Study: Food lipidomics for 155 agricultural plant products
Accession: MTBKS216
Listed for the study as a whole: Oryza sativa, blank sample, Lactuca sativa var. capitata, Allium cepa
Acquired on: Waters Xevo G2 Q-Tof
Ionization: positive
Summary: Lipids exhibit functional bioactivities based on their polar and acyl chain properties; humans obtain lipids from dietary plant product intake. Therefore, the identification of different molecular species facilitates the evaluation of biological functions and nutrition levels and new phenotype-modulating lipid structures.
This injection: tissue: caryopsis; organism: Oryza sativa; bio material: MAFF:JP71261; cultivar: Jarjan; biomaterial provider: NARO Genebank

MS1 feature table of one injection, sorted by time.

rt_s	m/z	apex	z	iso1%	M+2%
86	253.1778	1.4e3	-	-	-
86	570.4645	6.3e2	-	-	-
87	251.1832	1.1e3	-	-	-
87	209.1184	9.8e2	-	-	-
87	237.1480	6.3e2	-	-	-
87	353.2720	6.2e2	-	-	-
87	139.0776	9.6e2	-	-	-
87	163.1369	7.2e2	-	-	-
87	244.1538	9.3e2	-	-	-
87	285.1702	7.2e2	-	-	-
87	119.0893	6.8e2	-	-	-
87	269.1374	6.8e2	-	-	-
88	225.1498	7.9e2	-	-	-
88	295.1876	7.4e2	-	-	-
88	278.2162	6.6e2	-	-	-
88	237.1862	6.1e2	-	-	-
88	255.1552	1.5e3	-	-	-
88	195.1267	1.3e3	-	-	-
88	280.1656	1.3e3	-	-	-
88	255.1250	8.5e2	-	-	-
88	139.1117	7.3e2	-	-	-
88	476.2795	6.9e2	-	-	-
88	218.1379	6.2e2	-	-	-
88	283.1567	7.1e2	-	-	-
89	253.1457	1.0e3	-	-	-
89	246.1697	8.3e2	-	-	-
89	137.0964	8.1e2	-	-	-
89	269.1328	6.8e2	-	-	-
89	199.1661	6.7e2	-	-	-
90	171.1497	1.2e3	-	-	-
90	201.1142	1.1e3	-	-	-
90	317.2072	1.0e3	-	-	-
90	129.1001	7.9e2	-	-	-
90	271.1558	7.9e2	-	-	-
90	167.0712	7.1e2	-	-	-
90	227.2044	5.9e2	-	-	-
91	211.1004	9.3e2	-	-	-
92	255.1613	1.4e3	-	-	-
92	494.3292	1.2e3	-	-	-
92	129.1032	1.2e3	-	-	-
92	139.0512	1.0e3	-	-	-
92	215.1273	9.5e2	-	-	-
92	207.1668	6.2e2	-	-	-
92	195.1386	1.1e3	-	-	-
92	311.1869	7.6e2	-	-	-
92	253.2137	6.5e2	-	-	-
93	227.2001	1.4e3	-	-	-
93	139.0747	8.9e2	-	-	-
93	183.1377	6.0e2	-	-	-
94	146.9821	8.9e2	-	-	-
94	199.1706	8.2e2	-	-	-
94	271.1426	6.1e2	-	-	-
94	260.1488	1.3e3	-	-	-
94	300.2902	1.1e3	-	-	-
94	269.1758	7.5e2	-	-	-
94	297.2393	7.1e2	-	-	-
94	316.2823	7.1e2	-	-	-
95	228.1969	1.5e3	-	-	-
95	185.1187	1.1e3	-	-	-
95	253.1801	6.1e2	-	-	-
96	263.2385	7.5e2	-	-	-
96	155.1078	1.4e3	-	-	-
96	321.2419	7.0e2	-	-	-
96	111.0831	6.7e2	-	-	-
96	247.2276	6.3e2	-	-	-
97	482.3221	1.1e3	-	-	-
97	197.1167	1.0e3	-	-	-
97	185.0801	9.7e2	-	-	-
97	274.1660	7.3e2	-	-	-
97	127.0751	6.8e2	-	-	-
97	113.0609	6.6e2	-	-	-
97	109.1025	6.4e2	-	-	-
97	167.1097	8.4e2	-	-	-
97	267.1444	5.9e2	-	-	-
98	213.1152	1.3e3	-	-	-
98	570.4618	6.4e2	-	-	-
98	141.0911	1.3e3	-	-	-
98	342.3007	1.0e3	-	-	-
99	255.1587	1.0e3	-	-	-
99	251.1852	9.0e2	-	-	-
99	199.1348	6.4e2	-	-	-
99	199.0979	6.1e2	-	-	-
99	170.1296	1.7e3	-	-	-
99	169.1203	8.7e2	-	-	-
99	123.1179	5.9e2	-	-	-
100	288.1846	1.1e3	-	-	-
100	255.1942	8.9e2	-	-	-
100	526.4290	6.6e2	-	-	-
100	237.1521	6.5e2	-	-	-
101	190.9584	1.3e3	-	-	-
101	244.1583	9.8e2	-	-	-
101	269.1405	1.2e3	-	-	-
101	171.1465	1.1e3	-	-	-
101	247.2245	8.3e2	-	-	-
101	104.1090	6.9e2	-	-	-
102	520.5859	9.4e2	-	-	-
102	403.2246	8.5e2	-	-	-
102	141.0958	6.8e2	-	-	-
103	997.6000	8.5e2	-	-	-
104	280.1587	7.1e2	-	-	-
104	658.5067	6.9e2	-	-	-
104	234.1366	5.9e2	-	-	-
105	956.5812	1.1e3	-	-	-
105	171.1388	9.8e2	-	-	-
105	262.1645	8.6e2	-	-	-
105	225.1136	7.6e2	-	-	-
105	199.1732	7.3e2	-	-	-
105	187.0985	6.7e2	-	-	-
106	260.1505	1.3e3	-	-	-
106	201.1136	1.3e3	-	-	-
106	281.2476	9.4e2	-	-	-
106	327.3351	9.2e2	-	-	-
106	181.1238	8.4e2	-	-	-
106	125.0994	7.2e2	-	-	-
107	213.1123	1.4e3	-	-	-
107	299.2577	1.1e3	-	-	-
107	151.1021	9.9e2	-	-	-
107	227.2028	9.1e2	-	-	-
107	257.1397	8.1e2	-	-	-
107	187.0958	6.4e2	-	-	-
108	139.0501	1.3e3	-	-	-
108	314.2702	1.3e3	-	-	-
108	289.2346	1.2e3	-	-	-
108	229.1099	1.2e3	-	-	-
108	209.1170	1.1e3	-	-	-
108	304.1762	7.9e2	-	-	-
108	570.4625	6.6e2	-	-	-
108	251.1286	6.6e2	-	-	-
109	171.1025	1.4e3	-	-	-
109	171.1500	1.3e3	-	-	-
109	195.1323	1.2e3	-	-	-
109	267.1653	7.6e2	-	-	-
109	271.1593	6.5e2	-	-	-
110	215.1303	1.1e3	-	-	-
110	283.1534	6.1e2	-	-	-
111	193.1189	9.4e2	-	-	-
111	267.1575	8.9e2	-	-	-
111	346.2248	8.3e2	-	-	-
111	179.1069	1.0e3	-	-	-
112	672.4175	1.2e3	-	-	-
112	255.1241	6.1e2	-	-	-
113	677.3765	1.1e3	-	-	-
113	318.1890	8.2e2	-	-	-
113	586.2376	7.2e2	-	-	-
113	193.1242	6.0e2	-	-	-
113	255.1958	5.9e2	-	-	-
115	269.1346	1.1e3	-	-	-
115	251.1825	9.8e2	-	-	-
115	269.1788	5.9e2	-	-	-
116	555.2979	1.7e3	-	-	-
116	199.1647	7.8e2	-	-	-
116	229.1059	6.4e2	-	-	-
117	476.2886	1.3e3	-	-	-
117	157.0872	1.2e3	-	-	-
117	288.1815	1.1e3	-	-	-
117	246.1722	1.0e3	-	-	-
117	260.1581	8.0e2	-	-	-
117	211.0990	7.5e2	-	-	-
117	239.1624	6.0e2	-	-	-
118	482.3993	6.7e2	-	-	-
119	311.2962	1.7e3	1	27	-
119	197.1176	1.1e3	-	-	-
119	614.4855	9.7e2	-	-	-
119	225.1149	9.2e2	-	-	-
119	698.4349	7.2e2	-	-	-
119	115.0797	6.2e2	-	-	-
119	129.1058	6.2e2	-	-	-
120	211.1314	1.6e3	-	-	-
120	703.3899	1.2e3	-	-	-
120	213.1495	1.1e3	-	-	-
120	195.1326	7.5e2	-	-	-
120	253.1795	6.1e2	-	-	-
120	169.1275	6.0e2	-	-	-
121	213.1168	9.7e2	-	-	-
121	241.1466	8.7e2	-	-	-
121	243.1194	6.3e2	-	-	-
121	271.2286	6.2e2	-	-	-
121	139.0788	6.0e2	-	-	-
122	209.1197	9.3e2	-	-	-
122	311.2943	1.7e3	-	-	-
122	285.2411	1.6e3	-	-	-
122	370.2933	1.0e3	-	-	-
122	171.0993	8.2e2	-	-	-
122	185.0820	6.4e2	-	-	-
122	199.1358	6.2e2	-	-	-
123	375.2565	1.2e3	-	-	-
123	167.1051	1.1e3	-	-	-
123	195.1017	7.8e2	-	-	-
123	193.1420	6.5e2	-	-	-
123	341.2008	6.2e2	-	-	-
123	598.3809	6.6e2	-	-	-
123	227.1692	6.3e2	-	-	-
123	281.1410	5.9e2	-	-	-
124	526.4231	1.0e3	-	-	-
124	274.1654	7.8e2	-	-	-
124	482.4075	6.8e2	-	-	-
124	165.0920	6.5e2	-	-	-
125	190.9584	1.4e3	-	-	-
125	197.1225	9.6e2	-	-	-
125	391.2889	9.0e2	-	-	-
